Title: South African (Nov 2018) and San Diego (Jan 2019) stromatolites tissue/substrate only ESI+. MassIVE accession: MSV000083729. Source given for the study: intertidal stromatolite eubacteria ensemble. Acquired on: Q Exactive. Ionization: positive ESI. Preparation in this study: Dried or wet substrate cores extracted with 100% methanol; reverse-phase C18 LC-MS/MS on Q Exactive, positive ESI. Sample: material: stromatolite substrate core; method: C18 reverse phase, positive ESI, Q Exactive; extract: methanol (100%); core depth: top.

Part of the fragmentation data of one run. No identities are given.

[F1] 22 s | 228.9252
	ion 80.9480: 1.000
	ion 185.0981: 0.052
	ion 200.9232: 0.305
	ion 210.9130: 0.079
	ion 210.9590: 0.066
	ion 214.9042: 0.048
	ion 214.9386: 0.049
	ion 218.9336: 0.159
	ion 228.9240: 0.216

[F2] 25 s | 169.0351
	ion 82.0139: 0.064
	ion 86.9927: 0.042
	ion 100.0243: 0.172
	ion 105.0031: 0.057
	ion 110.0086: 0.147
	ion 118.0348: 0.087
	ion 126.0296: 0.098
	ion 128.0191: 1.000
	ion 141.0406: 0.104
	ion 146.0297: 0.249
	ion 169.0355: 0.493

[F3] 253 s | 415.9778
	ion 168.0445: 0.074
	ion 204.0809: 0.026
	ion 205.0888: 0.028
	ion 232.0765: 0.015
	ion 233.0832: 0.220
	ion 246.9247: 0.034
	ion 260.0700: 0.108
	ion 261.0784: 0.250
	ion 288.0651: 0.143
	ion 289.0737: 0.045
	ion 351.7487: 0.012
	ion 360.7992: 0.012
	ion 387.9828: 0.022
	ion 397.9669: 0.042
	ion 415.9775: 1.000

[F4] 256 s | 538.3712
	ion 435.3076: 0.205
	ion 451.3027: 1.000
	ion 461.2862: 0.131
	ion 479.2979: 0.096
	ion 538.3713: 0.401

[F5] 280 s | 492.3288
	ion 389.2656: 0.177
	ion 405.2610: 1.000
	ion 492.3293: 0.365

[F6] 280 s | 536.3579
	ion 86.0965: 0.040
	ion 104.1069: 1.000
	ion 132.1018: 0.192
	ion 536.3575: 0.750

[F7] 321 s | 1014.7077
	ion 419.3141: 0.204
	ion 435.3076: 0.873
	ion 522.3762: 1.000

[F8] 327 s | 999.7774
	ion 144.1019: 0.069
	ion 236.1491: 0.452
	ion 482.3839: 0.226
	ion 500.3940: 1.000

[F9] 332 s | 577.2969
	ion 95.9527: 0.061
	ion 96.0275: 0.060
	ion 104.9920: 0.073
	ion 160.9823: 0.080
	ion 196.8933: 0.071
	ion 327.2274: 0.101
	ion 375.2263: 0.066
	ion 523.6886: 0.070
	ion 534.1564: 0.141
	ion 549.1821: 0.161
	ion 559.2833: 0.077
	ion 577.2956: 1.000

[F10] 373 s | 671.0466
	ion 95.0079: 0.037
	ion 316.3617: 0.035
	ion 459.1492: 0.068
	ion 460.1501: 0.049
	ion 487.1455: 0.126
	ion 488.1522: 0.078
	ion 499.1459: 0.061
	ion 515.0722: 0.046
	ion 515.1390: 0.205
	ion 550.0264: 0.044
	ion 615.0557: 0.086
	ion 643.0533: 0.105
	ion 654.0438: 0.077
	ion 671.0464: 1.000

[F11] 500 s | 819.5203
	ion 347.2184: 0.331
	ion 448.6865: 0.049
	ion 495.2933: 0.123
	ion 565.2954: 0.105
	ion 699.4379: 0.051
	ion 819.5214: 1.000

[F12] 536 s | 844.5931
	ion 98.0965: 0.054
	ion 347.2193: 0.639
	ion 387.2529: 0.065
	ion 459.2715: 0.078
	ion 618.5164: 0.086
	ion 699.5173: 0.144
	ion 723.5168: 1.000
	ion 727.5098: 0.169
	ion 730.9973: 0.064
	ion 741.5300: 0.077
	ion 757.5200: 0.171
	ion 759.6484: 0.071

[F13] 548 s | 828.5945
	ion 347.2194: 0.330
	ion 459.2710: 0.048
	ion 587.4278: 0.051
	ion 725.5342: 0.058
	ion 741.5270: 1.000
	ion 769.5173: 0.047
	ion 828.5926: 0.127

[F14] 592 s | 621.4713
	ion 119.8931: 0.021
	ion 142.9387: 0.144
	ion 152.8029: 0.022
	ion 205.0481: 0.023
	ion 260.8279: 0.025
	ion 277.9190: 0.024
	ion 309.2034: 0.111
	ion 621.4688: 1.000

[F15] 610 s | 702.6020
	ion 615.5323: 1.000
	ion 628.5635: 0.526
	ion 702.6053: 0.230

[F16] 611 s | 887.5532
	ion 507.2394: 0.041
	ion 549.2498: 0.445
	ion 591.2585: 0.097
	ion 608.2615: 0.161
	ion 609.2702: 1.000

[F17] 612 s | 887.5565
	ion 475.2128: 0.056
	ion 549.2491: 0.510
	ion 591.2616: 0.111
	ion 608.2623: 0.169
	ion 609.2702: 1.000

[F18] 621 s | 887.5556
	ion 136.9271: 0.056
	ion 217.9355: 0.051
	ion 549.2485: 0.419
	ion 591.2599: 0.213
	ion 608.2627: 0.175
	ion 609.2694: 1.000
	ion 766.5272: 0.052

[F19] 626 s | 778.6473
	ion 144.1018: 0.148
	ion 162.1115: 0.056
	ion 236.1490: 1.000
	ion 252.1449: 0.141
	ion 371.3407: 0.043
	ion 482.3822: 0.136
	ion 496.3984: 0.081
	ion 500.3944: 0.166
	ion 514.4038: 0.164
	ion 675.4887: 0.094
	ion 778.6464: 0.856

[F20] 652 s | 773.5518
	ion 95.0853: 0.040
	ion 125.0953: 0.038
	ion 194.7675: 0.034
	ion 213.8408: 0.033
	ion 291.1931: 0.219
	ion 505.3480: 0.046
	ion 517.3145: 0.055
	ion 538.1337: 0.033
	ion 551.1076: 0.033
	ion 585.4474: 0.149
	ion 627.7116: 0.033
	ion 686.5383: 0.049
	ion 773.5540: 1.000

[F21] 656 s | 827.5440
	ion 435.2167: 0.044
	ion 477.2278: 0.136
	ion 478.2335: 0.054
	ion 535.2341: 0.269
	ion 550.2573: 1.000
	ion 551.2634: 0.196
	ion 827.5400: 0.144

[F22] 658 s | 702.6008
	ion 615.5307: 1.000
	ion 628.5635: 0.396
	ion 702.6031: 0.177

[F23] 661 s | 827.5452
	ion 435.2180: 0.045
	ion 477.2280: 0.149
	ion 508.2415: 0.057
	ion 535.2347: 0.217
	ion 550.2569: 1.000
	ion 551.2635: 0.225
	ion 827.5409: 0.106

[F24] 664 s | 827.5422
	ion 477.2289: 0.160
	ion 508.2495: 0.071
	ion 535.2335: 0.203
	ion 536.2382: 0.077
	ion 550.2568: 1.000
	ion 551.2630: 0.267
	ion 827.5419: 0.159

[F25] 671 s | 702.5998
	ion 615.5317: 1.000
	ion 628.5632: 0.367
	ion 702.5966: 0.286

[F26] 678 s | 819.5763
	ion 206.9666: 0.039
	ion 386.2224: 0.042
	ion 775.5419: 0.112
	ion 801.5660: 0.189
	ion 819.5789: 1.000

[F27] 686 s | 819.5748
	ion 281.8369: 0.030
	ion 392.3525: 0.041
	ion 481.1783: 0.030
	ion 537.3000: 0.036
	ion 552.7299: 0.029
	ion 633.2045: 0.029
	ion 747.5531: 0.045
	ion 775.5511: 0.124
	ion 801.5670: 0.118
	ion 819.5756: 1.000

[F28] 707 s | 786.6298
	ion 124.0869: 1.000
	ion 417.2957: 0.075
	ion 699.5525: 0.577
	ion 712.5848: 0.107
	ion 786.6193: 0.383

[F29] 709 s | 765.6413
	ion 101.0709: 1.000
	ion 102.0742: 0.187
	ion 102.1276: 0.045
	ion 144.1017: 0.096
	ion 236.1491: 0.580
	ion 237.1525: 0.180
	ion 482.3840: 0.095
	ion 483.3875: 0.164
	ion 500.3929: 0.148
	ion 501.3992: 0.251
	ion 765.6431: 0.803

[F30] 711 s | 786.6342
	ion 113.0595: 0.054
	ion 124.0868: 1.000
	ion 417.2968: 0.098
	ion 699.5526: 0.669
	ion 712.5836: 0.124

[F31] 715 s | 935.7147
	ion 91.8634: 0.049
	ion 105.9970: 0.042
	ion 195.0625: 0.224
	ion 213.0732: 0.298
	ion 227.0886: 0.096
	ion 243.2629: 0.049
	ion 299.1098: 0.649
	ion 313.1259: 0.155
	ion 645.5702: 0.052
	ion 659.5959: 0.222
	ion 745.6300: 0.050
	ion 855.4002: 0.047
	ion 935.7154: 1.000

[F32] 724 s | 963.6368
	ion 137.1561: 0.038
	ion 167.0676: 0.148
	ion 235.1304: 0.142
	ion 253.1387: 0.054
	ion 291.2284: 0.160
	ion 319.2599: 0.139
	ion 417.2981: 0.200
	ion 435.3087: 0.368
	ion 445.3253: 0.223
	ion 463.3370: 0.245
	ion 689.4973: 0.067
	ion 775.5602: 0.097
	ion 963.6362: 1.000

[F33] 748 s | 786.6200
	ion 85.0285: 0.046
	ion 113.0597: 0.048
	ion 417.2969: 0.086
	ion 699.5529: 1.000
	ion 712.5776: 0.201
	ion 786.6190: 0.696

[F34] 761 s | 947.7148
	ion 91.8658: 0.056
	ion 141.0521: 0.058
	ion 195.0625: 0.209
	ion 227.0892: 0.301
	ion 313.1256: 0.633
	ion 313.1618: 0.037
	ion 361.2713: 0.103
	ion 657.5790: 0.731
	ion 743.6140: 0.127
	ion 829.6526: 0.056
	ion 947.7161: 1.000

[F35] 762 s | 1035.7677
	ion 141.0522: 0.064
	ion 195.0628: 0.578
	ion 227.0891: 0.623
	ion 281.0994: 0.676
	ion 313.1255: 0.461
	ion 365.2673: 0.047
	ion 399.1626: 1.000
	ion 659.5950: 0.189
	ion 745.6324: 0.072
	ion 831.6719: 0.063
	ion 917.6959: 0.046
	ion 1035.7670: 0.825

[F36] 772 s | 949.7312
	ion 139.1462: 0.055
	ion 141.0523: 0.077
	ion 195.0622: 0.276
	ion 227.0889: 0.402
	ion 304.9400: 0.053
	ion 313.1258: 0.915
	ion 659.5980: 0.257
	ion 711.5972: 0.056
	ion 745.6267: 0.081
	ion 949.7297: 1.000

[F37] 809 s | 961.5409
	ion 539.2413: 1.000
	ion 561.2212: 0.148
	ion 619.2348: 0.057
	ion 893.5477: 0.147
	ion 915.5320: 0.047

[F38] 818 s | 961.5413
	ion 539.2413: 1.000
	ion 561.2255: 0.147
	ion 615.2587: 0.061
	ion 893.5540: 0.164

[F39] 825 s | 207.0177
	ion 115.9641: 1.000
	ion 116.9719: 0.061
	ion 133.9746: 0.224
	ion 156.9908: 0.049
	ion 165.9910: 0.089
	ion 184.0015: 0.105
